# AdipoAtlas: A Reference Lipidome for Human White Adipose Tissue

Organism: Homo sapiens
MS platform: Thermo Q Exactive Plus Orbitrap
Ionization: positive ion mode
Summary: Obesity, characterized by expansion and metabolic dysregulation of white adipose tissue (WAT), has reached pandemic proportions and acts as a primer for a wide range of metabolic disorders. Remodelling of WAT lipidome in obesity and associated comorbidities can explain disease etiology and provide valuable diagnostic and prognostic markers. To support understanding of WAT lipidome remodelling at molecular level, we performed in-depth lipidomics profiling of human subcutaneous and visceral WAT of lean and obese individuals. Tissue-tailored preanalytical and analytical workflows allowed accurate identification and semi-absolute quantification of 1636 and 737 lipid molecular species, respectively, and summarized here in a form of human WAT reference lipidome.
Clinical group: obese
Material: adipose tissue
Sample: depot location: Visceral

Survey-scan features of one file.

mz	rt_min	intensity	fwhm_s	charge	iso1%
177.113	2.80	5.4e5	5	-	-
231.135	2.80	5.2e5	3	-	-
217.119	2.80	4.8e5	6	-	-
175.098	2.80	4.3e5	3	-	-
164.093	2.80	4.1e5	4	-	-
229.120	2.80	3.8e5	3	-	-
188.093	2.80	3.4e5	6	-	-
737.003	2.80	3.3e5	6	-	-
208.119	2.80	2.9e5	2	-	-
191.129	2.80	2.7e5	3	-	-
205.119	2.80	2.6e5	3	-	-
243.135	2.80	2.4e5	2	-	-
193.108	2.80	2.3e5	7	-	-
150.103	2.80	2.3e5	4	-	-
166.109	2.80	2.2e5	6	-	-
258.146	2.80	2.1e5	5	-	-
256.130	2.80	2.1e5	4	-	-
221.151	2.80	2.0e5	11	-	-
224.114	2.81	2.3e6	5	1	9
212.176	2.81	2.1e6	4	1	15
208.156	2.81	2.9e5	5	-	-
218.140	2.81	2.7e5	19	-	-
220.156	2.81	2.5e5	3	-	-
164.118	2.81	2.3e5	14	-	-
162.103	2.81	2.1e5	3	-	-
267.124	2.82	5.5e5	24	1	24
430.285	2.82	3.3e5	4	-	-
316.212	2.82	2.9e5	8	-	-
368.225	2.82	2.8e5	10	-	-
374.262	2.82	2.7e5	7	-	-
157.084	2.82	2.2e5	73	-	-
234.143	2.84	9.2e5	31	-	-
208.005	2.87	8.4e5	13	-	-
292.248	2.87	7.2e5	5	-	-
248.993	2.87	3.6e5	9	-	-
226.015	2.88	4.6e5	11	-	-
154.984	2.88	3.0e5	11	-	-
249.031	2.89	6.7e5	12	-	-
231.020	2.89	6.6e5	10	-	-
189.994	2.89	5.8e5	11	-	-
151.098	2.91	2.6e6	6	-	-
190.109	2.91	8.3e5	6	-	-
217.120	2.91	5.1e5	6	-	-
382.346	2.91	4.8e5	17	1	30
202.109	2.91	3.6e5	5	-	-
221.170	2.92	5.1e5	12	-	-
214.095	2.92	3.1e5	16	-	-
161.968	2.93	7.4e5	15	-	-
181.145	2.93	3.8e5	4	-	-
150.103	2.93	2.2e5	8	-	-
163.098	2.93	1.6e6	6	-	-
192.124	2.93	1.1e6	5	-	-
167.129	2.93	1.1e6	5	-	-
179.129	2.93	6.5e5	4	-	-
194.140	2.93	6.4e5	5	-	-
206.140	2.93	5.6e5	4	-	-
152.118	2.93	5.2e5	5	-	-
167.093	2.93	5.0e5	5	-	-
169.145	2.93	4.3e5	3	-	-
179.093	2.93	3.5e5	6	-	-
175.098	2.93	3.5e5	5	-	-
214.084	2.93	3.3e5	10	-	-
267.042	2.93	2.8e5	12	-	-
154.134	2.93	2.5e5	21	-	-
183.088	2.93	2.4e5	6	-	-
164.118	2.93	2.3e5	4	-	-
166.134	2.93	2.1e5	7	-	-
199.039	2.95	2.0e6	12	-	-
165.113	2.95	1.4e6	2	-	-
211.110	2.95	8.0e5	4	-	-
169.108	2.95	4.8e5	5	-	-
205.104	2.95	2.6e5	15	-	-
221.671	2.95	2.1e5	8	-	-
213.115	2.96	1.9e6	5	1	17
192.113	2.96	4.9e5	6	1	16
257.103	2.97	4.6e5	5	-	-
312.253	2.97	3.7e5	20	1	25
226.097	2.97	3.5e5	5	-	-
298.237	2.97	3.1e5	29	-	-
334.237	2.98	1.5e6	8	-	-
198.996	2.98	2.1e5	6	-	-
480.353	2.99	2.8e5	8	-	-
212.124	2.99	4.9e5	6	-	-
290.269	3.00	4.7e5	9	-	-
214.095	3.00	3.4e5	9	-	-
335.241	3.00	3.1e5	7	-	-
152.107	3.01	4.6e5	6	-	-
349.080	3.01	3.6e5	34	-	-
325.171	3.01	3.5e5	5	1	27
244.227	3.03	4.1e5	5	-	-
283.149	3.03	2.3e5	129	-	-
214.084	3.04	3.2e5	9	-	-
637.468	3.05	4.4e5	8	1	32
284.222	3.06	5.9e5	36	-	-
318.279	3.06	5.8e5	5	1	20
195.088	3.06	2.0e5	11	-	-
374.262	3.06	4.3e5	5	1	21
163.098	3.08	1.6e6	7	1	10
165.077	3.08	3.4e5	5	-	-
637.969	3.08	2.9e5	9	-	-
